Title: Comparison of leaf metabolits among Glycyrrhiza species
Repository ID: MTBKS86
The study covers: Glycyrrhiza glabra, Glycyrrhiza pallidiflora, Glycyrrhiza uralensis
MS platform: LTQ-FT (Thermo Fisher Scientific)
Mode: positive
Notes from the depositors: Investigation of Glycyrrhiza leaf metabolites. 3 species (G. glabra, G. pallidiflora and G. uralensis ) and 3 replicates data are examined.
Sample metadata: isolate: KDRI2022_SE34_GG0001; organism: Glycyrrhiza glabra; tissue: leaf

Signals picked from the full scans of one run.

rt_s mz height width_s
2218 351.153 3.1e4 7
2218 479.759 2.9e4 12
2219 959.501 9.6e4 11
2219 959.461 9.6e4 9
2219 461.224 9.3e4 7
2219 483.204 9.1e4 11
2219 483.214 8.8e4 9
2219 443.228 8.4e4 5
2219 461.233 6.9e4 9
2219 308.001 5.9e4 21
2219 281.175 5.7e4 8
2219 478.249 5.6e4 9
2219 478.259 4.4e4 9
2219 760.312 4.3e4 22
2219 981.504 4.3e4 9
2219 479.745 3.3e4 7
2221 235.181 1.3e5 14
2221 811.419 5.2e4 20
2221 379.039 3.3e4 14
2221 630.306 3.3e4 8
2221 478.273 2.9e4 7
2223 472.182 1.1e5 9
2223 477.137 4.8e4 7
2223 810.401 2.9e4 56
2226 841.405 3.0e4 7
2229 1158.426 4.3e4 10
2229 943.469 4.0e4 9
2229 577.228 3.9e4 14
2229 718.301 3.0e4 14
2231 731.347 9.2e4 10
2231 726.392 8.4e4 10
2231 676.254 4.8e4 10
2231 691.355 4.6e4 17
2231 1141.399 3.9e4 10
2231 1078.539 2.9e4 24
2231 1163.381 2.6e4 12
2233 957.484 9.1e4 9
2233 957.447 6.5e4 9
2233 979.489 4.2e4 9
2235 505.134 1.0e5 9
